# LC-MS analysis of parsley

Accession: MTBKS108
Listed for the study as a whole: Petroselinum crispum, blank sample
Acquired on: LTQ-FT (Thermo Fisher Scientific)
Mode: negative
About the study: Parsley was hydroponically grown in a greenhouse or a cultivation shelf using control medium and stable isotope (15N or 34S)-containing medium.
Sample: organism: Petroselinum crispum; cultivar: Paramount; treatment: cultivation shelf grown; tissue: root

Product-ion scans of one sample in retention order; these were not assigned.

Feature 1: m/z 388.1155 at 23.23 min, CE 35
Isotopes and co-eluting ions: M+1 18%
326.295 | 18
328.254 | 39
342.255 | 100
370.217 | 31

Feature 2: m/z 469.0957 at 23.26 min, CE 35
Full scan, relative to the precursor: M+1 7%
299.025 | 6
315.039 | 3
338.199 | 17
339.186 | 54
340.118 | 8
341.153 | 3
384.999 | 100
401.162 | 6
407.330 | 7
422.959 | 78
425.315 | 5
439.273 | 6
450.454 | 6

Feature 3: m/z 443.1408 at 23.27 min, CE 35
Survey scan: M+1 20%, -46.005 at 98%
182.919 | 20
269.071 | 8
287.134 | 57
309.362 | 20
311.341 | 15
312.083 | 65
312.878 | 40
313.871 | 70
323.307 | 51
326.272 | 15
339.233 | 20
341.144 | 36
350.841 | 5
353.086 | 64
367.222 | 16
379.255 | 16
395.827 | 28
396.986 | 100
399.135 | 47
405.177 | 25
406.963 | 8
413.268 | 7
425.197 | 36

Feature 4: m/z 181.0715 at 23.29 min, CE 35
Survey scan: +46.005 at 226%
58.922 | 4
70.877 | 4
84.935 | 4
88.939 | 27
101.010 | 37
112.995 | 9
115.020 | 3
118.939 | 32
130.973 | 15
143.032 | 9
148.948 | 10
160.994 | 8
163.043 | 100

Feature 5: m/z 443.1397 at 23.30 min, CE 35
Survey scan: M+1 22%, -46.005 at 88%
127.876 | 21
164.915 | 12
172.974 | 4
176.026 | 12
230.848 | 30
233.869 | 4
260.076 | 8
260.952 | 9
267.817 | 6
287.203 | 7
312.097 | 14
313.010 | 24
327.683 | 7
339.215 | 30
341.114 | 8
351.094 | 20
353.230 | 21
355.014 | 6
365.044 | 9
367.133 | 3
375.064 | 5
395.017 | 11
397.198 | 100
399.013 | 29
400.107 | 7
424.961 | 19

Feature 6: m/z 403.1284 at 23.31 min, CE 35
186.914 | 8
207.229 | 3
267.263 | 8
270.087 | 11
272.208 | 54
288.802 | 12
305.256 | 27
318.856 | 9
341.095 | 9
356.969 | 39
359.127 | 21
359.894 | 29
367.123 | 13
372.894 | 6
383.100 | 18
385.158 | 100
386.212 | 8

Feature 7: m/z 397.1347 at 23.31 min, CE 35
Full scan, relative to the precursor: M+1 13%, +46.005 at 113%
112.888 | 10
136.941 | 4
189.003 | 4
194.912 | 5
207.100 | 10
225.066 | 3
270.025 | 5
303.279 | 5
305.058 | 4
321.101 | 100
351.268 | 14
353.270 | 26
365.184 | 20
379.025 | 5

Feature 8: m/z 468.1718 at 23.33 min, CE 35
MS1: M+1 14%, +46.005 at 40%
296.200 | 4
318.210 | 6
339.223 | 100
355.006 | 5
376.112 | 16
383.234 | 21
389.200 | 4
405.775 | 5
422.112 | 13
424.216 | 4
432.041 | 3
451.179 | 10

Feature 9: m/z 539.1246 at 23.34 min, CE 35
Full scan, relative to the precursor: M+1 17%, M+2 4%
175.194 | 52
198.959 | 100
306.128 | 43
319.829 | 21
331.257 | 26
349.174 | 30
383.205 | 56
408.177 | 36
421.329 | 31
447.013 | 21
467.161 | 21
478.652 | 12
493.391 | 18
501.524 | 68
503.230 | 46
511.173 | 17
518.858 | 79

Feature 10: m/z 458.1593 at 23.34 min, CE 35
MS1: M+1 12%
170.922 | 3
185.088 | 16
246.996 | 10
249.899 | 8
254.222 | 4
266.038 | 7
289.177 | 13
296.161 | 10
305.171 | 11
305.993 | 7
326.915 | 35
330.276 | 7
352.994 | 7
370.374 | 9
371.000 | 3
374.277 | 8
378.158 | 35
382.844 | 9
395.931 | 6
412.143 | 22
413.891 | 100
414.680 | 14
420.159 | 21
423.486 | 25
440.376 | 6

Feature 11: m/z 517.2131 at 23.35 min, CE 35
177.045 | 74
251.917 | 30
287.118 | 67
290.237 | 12
353.692 | 25
397.320 | 23
401.127 | 29
423.191 | 26
433.095 | 28
455.248 | 47
471.203 | 100
473.223 | 59
499.442 | 74

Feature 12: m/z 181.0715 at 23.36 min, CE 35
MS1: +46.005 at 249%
58.949 | 5
70.987 | 6
84.922 | 6
88.949 | 25
100.909 | 35
113.016 | 11
118.937 | 32
130.979 | 17
143.003 | 13
148.951 | 13
160.922 | 6
163.001 | 100

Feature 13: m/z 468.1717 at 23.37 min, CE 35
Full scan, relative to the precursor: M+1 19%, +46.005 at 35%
216.807 | 4
261.017 | 7
288.024 | 9
291.011 | 5
299.309 | 8
339.235 | 100
347.777 | 5
348.927 | 4
370.930 | 5
375.807 | 8
378.325 | 11
383.905 | 13
394.976 | 23
410.211 | 13
421.062 | 17
422.011 | 28
423.214 | 3
424.271 | 8
440.208 | 5
451.187 | 4

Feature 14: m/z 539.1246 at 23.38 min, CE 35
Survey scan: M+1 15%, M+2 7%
198.926 | 100
347.057 | 10
375.726 | 17
383.200 | 71
393.361 | 16
403.153 | 17
406.945 | 18
408.067 | 31
421.446 | 38
455.169 | 12
466.876 | 5
476.371 | 12
492.303 | 23
493.032 | 28
497.574 | 11
501.373 | 40
502.950 | 25
509.222 | 21
519.142 | 8
521.426 | 55
522.035 | 78

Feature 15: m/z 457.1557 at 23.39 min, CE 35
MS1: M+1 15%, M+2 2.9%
244.017 | 69
265.147 | 33
280.890 | 39
296.268 | 93
329.258 | 58
343.066 | 23
354.198 | 57
360.215 | 55
363.087 | 17
379.321 | 39
410.240 | 62
412.150 | 33
414.429 | 44
440.194 | 100

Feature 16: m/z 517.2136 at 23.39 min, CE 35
341.102 | 55
413.151 | 33
467.137 | 29
471.395 | 25
473.247 | 42
485.399 | 100
499.335 | 46

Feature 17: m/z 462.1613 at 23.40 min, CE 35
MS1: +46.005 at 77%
432.278 | 4
444.284 | 100

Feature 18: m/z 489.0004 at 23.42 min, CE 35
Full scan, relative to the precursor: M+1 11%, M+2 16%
241.090 | 4
409.186 | 100

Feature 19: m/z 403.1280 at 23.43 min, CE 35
222.229 | 5
233.845 | 21
247.084 | 14
272.098 | 69
289.215 | 13
291.143 | 21
299.171 | 21
305.203 | 59
307.049 | 41
314.238 | 10
357.221 | 53
359.233 | 18
383.288 | 96
385.196 | 100

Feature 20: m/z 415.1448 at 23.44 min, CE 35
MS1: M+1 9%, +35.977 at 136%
281.309 | 3
321.159 | 4
339.086 | 17
340.293 | 3
369.225 | 100
397.325 | 22

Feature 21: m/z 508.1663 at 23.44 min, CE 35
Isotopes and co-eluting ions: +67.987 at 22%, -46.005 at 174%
167.910 | 8
171.974 | 14
200.079 | 14
242.172 | 5
274.061 | 23
275.771 | 8
333.320 | 22
362.248 | 36
377.256 | 100
382.389 | 29
402.267 | 8
419.238 | 23
446.357 | 8
448.404 | 53
464.197 | 44
472.210 | 63
490.175 | 99

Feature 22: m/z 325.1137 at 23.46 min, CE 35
125.033 | 6
161.079 | 4
163.024 | 14
181.048 | 100
223.073 | 23
233.009 | 7
280.990 | 5

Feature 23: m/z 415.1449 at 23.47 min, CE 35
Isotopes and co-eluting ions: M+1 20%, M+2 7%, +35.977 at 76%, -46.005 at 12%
300.357 | 4
339.211 | 12
369.281 | 100
397.181 | 5

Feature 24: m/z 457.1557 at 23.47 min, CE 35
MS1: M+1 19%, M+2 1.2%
168.990 | 16
281.136 | 4
282.926 | 9
287.995 | 31
306.242 | 32
327.810 | 17
334.655 | 8
346.862 | 6
353.174 | 8
357.169 | 7
360.023 | 6
369.433 | 15
372.159 | 23
375.113 | 18
395.427 | 19
413.190 | 100
415.143 | 27
421.394 | 10
424.146 | 20
441.155 | 22

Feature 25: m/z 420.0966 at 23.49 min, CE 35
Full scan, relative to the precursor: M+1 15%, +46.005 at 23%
171.067 | 4
258.087 | 5
333.094 | 100

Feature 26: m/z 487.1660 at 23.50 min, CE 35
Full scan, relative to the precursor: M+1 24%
144.918 | 98
146.050 | 11
146.955 | 14
227.113 | 15
237.010 | 14
319.112 | 40
337.171 | 13
338.730 | 18
341.193 | 37
356.007 | 11
369.083 | 16
392.872 | 14
397.083 | 16
399.083 | 21
416.026 | 18
427.336 | 30
441.051 | 92
442.850 | 10
455.390 | 39
467.343 | 11
469.217 | 100
478.585 | 24

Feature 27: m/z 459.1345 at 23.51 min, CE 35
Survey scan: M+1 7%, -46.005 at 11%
236.814 | 4
248.995 | 14
259.051 | 10
282.987 | 4
288.157 | 18
306.345 | 12
329.037 | 8
330.265 | 22
341.060 | 10
364.318 | 6
367.305 | 3
369.295 | 15
387.425 | 5
410.368 | 11
412.668 | 18
413.304 | 100
415.094 | 5
440.291 | 7
440.988 | 28
444.048 | 16

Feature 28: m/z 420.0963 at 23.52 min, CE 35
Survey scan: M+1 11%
170.918 | 4
257.980 | 5
333.084 | 100

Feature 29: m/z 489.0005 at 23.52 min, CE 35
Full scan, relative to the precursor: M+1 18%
409.081 | 100

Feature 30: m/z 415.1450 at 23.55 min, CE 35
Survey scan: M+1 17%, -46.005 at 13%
370.175 | 100
